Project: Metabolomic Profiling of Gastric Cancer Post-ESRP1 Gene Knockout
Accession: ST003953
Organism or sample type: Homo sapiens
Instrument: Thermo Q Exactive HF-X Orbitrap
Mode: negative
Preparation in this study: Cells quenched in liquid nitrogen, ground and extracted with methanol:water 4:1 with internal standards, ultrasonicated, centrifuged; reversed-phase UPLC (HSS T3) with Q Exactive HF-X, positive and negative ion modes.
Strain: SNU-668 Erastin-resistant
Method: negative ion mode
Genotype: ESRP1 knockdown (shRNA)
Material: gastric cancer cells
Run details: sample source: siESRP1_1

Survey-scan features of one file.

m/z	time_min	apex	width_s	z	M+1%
286.7718	6.58	1.4e6	14	-	-
208.8447	6.58	1.3e6	14	-	-
282.7776	6.58	1.2e6	14	-	-
166.8598	6.58	7.5e5	18	-	-
843.5494	6.58	7.5e5	8	1	61
353.7782	6.58	7.0e5	11	-	-
400.6914	6.58	6.4e5	12	-	-
371.7490	6.58	6.0e5	10	-	-
146.9582	6.58	5.9e5	6	-	-
429.7074	6.58	5.2e5	7	-	-
92.9438	6.58	5.0e5	19	-	-
358.7071	6.58	4.8e5	14	-	-
476.6211	6.58	4.5e5	11	-	-
568.3608	6.58	4.4e5	4	-	-
487.6659	6.58	4.4e5	12	-	-
126.8801	6.58	3.5e5	5	-	-
257.8187	6.58	3.5e5	3	-	-
478.6183	6.58	3.2e5	8	-	-
140.8715	6.58	2.9e5	7	-	-
470.7032	6.58	2.8e5	7	-	-
292.8064	6.58	2.8e5	7	-	-
146.9973	6.58	1.1e6	16	-	-
558.3323	6.58	8.6e5	4	1	44
508.3394	6.58	8.2e5	3	-	-
342.7331	6.58	7.7e5	14	-	-
402.6886	6.58	5.2e5	14	-	-
585.3509	6.58	4.7e5	2	-	-
378.7999	6.58	3.1e5	8	-	-
165.9391	6.58	3.0e5	7	-	-
135.9199	6.59	3.1e6	12	-	-
295.8196	6.59	2.0e6	10	-	-
313.7908	6.59	1.1e6	9	-	-
326.7592	6.59	8.3e5	12	-	-
369.7520	6.59	7.5e5	12	-	-
321.8136	6.59	4.3e5	11	-	-
380.7972	6.59	4.2e5	11	-	-
780.5153	6.59	4.0e5	5	-	-
454.7291	6.59	3.7e5	10	-	-
425.7138	6.59	3.3e5	5	-	-
340.8096	6.59	3.2e5	7	-	-
383.7286	6.59	3.1e5	5	-	-
359.0749	6.59	3.0e5	7	-	-
255.8320	6.60	4.2e5	2	-	-
394.7738	6.60	3.8e5	8	-	-
445.6814	6.60	3.4e5	12	-	-
198.0321	6.62	4.0e5	13	-	-
125.8722	6.62	3.9e5	20	-	-
479.2235	6.62	3.7e5	2	-	-
473.2816	6.63	1.7e6	8	1	29
446.1018	6.63	7.1e5	2	-	-
852.4886	6.63	5.7e5	8	-	-
795.4938	6.63	4.2e5	6	-	-
885.5483	6.63	3.4e5	17	-	-
737.5361	6.64	3.4e6	7	1	51
374.2210	6.64	3.1e6	9	1	26
747.5649	6.64	2.2e6	7	1	43
401.2398	6.64	1.7e6	12	1	18
687.5436	6.64	1.6e6	7	1	43
764.5552	6.64	1.2e6	6	1	44
444.1050	6.64	9.1e5	2	-	-
851.4916	6.64	5.5e5	11	-	-
877.5073	6.64	5.2e5	9	-	-
744.5518	6.64	5.1e5	4	-	-
402.1625	6.64	4.9e5	3	-	-
448.0992	6.64	3.6e5	2	-	-
377.2212	6.64	3.2e5	7	-	-
134.8874	6.64	2.9e5	2	-	-
283.2640	6.64	2.9e5	2	-	-
797.4934	6.64	2.8e5	4	-	-
802.5595	6.65	2.6e6	7	1	52
742.5384	6.65	1.4e6	6	1	46
197.0216	6.65	1.2e6	55	-	-
199.8149	6.65	3.7e5	3	-	-
115.9243	6.65	3.4e5	4	-	-
142.0500	6.65	3.2e5	12	-	-
134.8998	6.65	3.2e5	5	-	-
129.9748	6.66	3.7e6	10	-	-
199.7541	6.66	3.8e5	19	-	-
201.1126	6.66	3.4e5	15	-	-
739.5345	6.66	1.3e6	8	1	40
376.2178	6.66	9.4e5	9	-	-
146.9582	6.66	6.6e5	11	-	-
489.3018	6.66	6.1e5	7	-	-
192.0659	6.66	3.6e5	7	-	-
498.2268	6.66	3.1e5	16	-	-
819.5498	6.67	1.9e6	10	1	52
514.3233	6.67	1.6e6	11	-	-
860.5187	6.67	4.7e5	7	1	54
717.5261	6.67	4.3e5	7	-	-
199.8587	6.67	4.2e5	20	-	-
853.4919	6.67	2.9e5	4	-	-
818.5464	6.68	9.8e5	10	-	-
850.4891	6.68	7.1e5	7	-	-
261.1373	6.68	4.5e5	8	-	-
845.5663	6.68	4.4e5	4	-	-
826.4717	6.68	3.5e5	10	-	-
117.0183	6.68	3.3e5	23	-	-
776.5438	6.69	2.1e6	9	1	53
144.0657	6.69	3.6e5	25	-	-
487.3049	6.70	1.7e6	9	1	29
